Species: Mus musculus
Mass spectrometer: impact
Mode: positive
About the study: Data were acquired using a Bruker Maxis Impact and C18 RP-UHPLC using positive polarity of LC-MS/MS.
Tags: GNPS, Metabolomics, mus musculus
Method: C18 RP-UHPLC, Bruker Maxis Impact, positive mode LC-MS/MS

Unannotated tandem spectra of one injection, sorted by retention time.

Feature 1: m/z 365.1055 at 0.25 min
98.9756;3%
136.9300;6%
152.0558;4%
154.9406;9%
158.9959;3%
163.1231;3%
172.9522;6%
185.0410;20%
190.9632;9%
191.0402;3%
196.9519;5%
200.0411;4%
203.0520;100%
204.0552;5%
214.9618;14%
232.9714;7%
272.0646;4%
365.1055;84%

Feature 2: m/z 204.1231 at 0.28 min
84.0795;5%
85.0286;100%
86.0310;6%
98.9770;3%
131.0000;14%
136.9301;7%
138.0562;3%
144.1008;14%
145.0507;3%
149.0131;13%
154.9413;5%
158.1344;3%
172.9512;3%
190.9587;4%
191.0223;3%
204.1207;4%

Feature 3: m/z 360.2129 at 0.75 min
72.0818;15%
84.0446;4%
86.0962;98%
87.0992;7%
102.0522;4%
130.0469;9%
148.0605;49%
157.1698;4%
185.1641;100%
186.1663;12%
213.1590;5%
247.1260;10%
261.1436;14%

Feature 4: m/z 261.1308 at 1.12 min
70.0651;8%
84.0804;17%
86.0950;18%
110.0707;13%
127.0844;5%
129.1013;7%
130.0625;5%
131.0001;14%
132.0818;7%
149.0145;11%
159.0938;7%
167.0229;8%
170.0585;7%
261.1309;100%

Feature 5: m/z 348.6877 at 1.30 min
110.0724;5%
112.0842;6%
119.0486;18%
123.0442;27%
136.0744;100%
147.0400;10%
164.0718;8%
165.0523;25%
182.0814;21%
185.1003;9%
197.1070;5%
214.1301;9%
223.1176;16%
241.1298;90%
242.1330;14%
258.1534;38%
259.1600;10%
329.2314;6%

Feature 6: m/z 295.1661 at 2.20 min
91.0539;11%
118.0655;2%
119.0486;16%
136.0754;100%
137.0789;7%

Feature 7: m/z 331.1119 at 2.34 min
103.0548;9%
107.0491;27%
120.0806;100%
121.0849;11%
123.0445;3%
136.0764;16%
165.0548;7%
182.0824;4%
223.0749;5%
232.0805;8%
237.0708;3%
238.0811;5%
247.0844;8%
268.0613;4%
274.1013;5%
281.0962;3%
282.0757;4%
300.0890;4%

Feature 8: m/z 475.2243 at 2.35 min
70.0652;10%
133.0313;2%
150.0582;18%
183.1127;9%
199.1083;92%
200.1117;11%
201.1236;22%
202.1270;3%
211.1070;3%
227.1034;100%
228.1063;12%
229.1182;8%
249.1275;11%
326.1731;17%
327.1763;3%
475.2235;9%

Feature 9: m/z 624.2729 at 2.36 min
70.0654;5%
136.0758;68%
137.0790;6%
157.0970;13%
159.0764;8%
177.0874;17%
185.0923;27%
186.0957;2%
187.0716;8%
256.1305;5%
274.1407;100%
275.1439;12%
350.1360;5%
437.2039;7%
477.9918;3%
540.0090;7%
558.0187;3%
622.0314;70%

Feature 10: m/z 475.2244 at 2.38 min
70.0654;15%
102.0548;3%
104.0527;3%
133.0306;3%
150.0585;19%
183.1129;9%
199.1084;100%
200.1112;11%
201.1238;26%
202.1264;3%
211.1089;3%
227.1035;95%
228.1067;12%
229.1182;6%
249.1278;10%
326.1722;14%
327.1748;2%
475.2251;7%

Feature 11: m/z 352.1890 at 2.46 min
86.0964;41%
87.0989;3%
119.0487;7%
123.0441;12%
129.1018;2%
136.0756;100%
137.0791;10%
143.1177;12%
147.0448;7%
165.0550;62%
166.0584;5%
171.1128;11%
182.0812;88%
183.0850;8%
193.0980;37%
194.0997;4%
239.1038;37%
240.1074;3%

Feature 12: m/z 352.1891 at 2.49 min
86.0966;47%
87.0992;2%
119.0489;6%
123.0440;10%
136.0759;100%
137.0788;9%
143.1181;9%
147.0443;8%
165.0551;52%
166.0588;5%
171.1132;6%
182.0817;73%
183.0852;6%
193.0980;27%
194.1009;2%
239.1039;24%
240.1066;2%
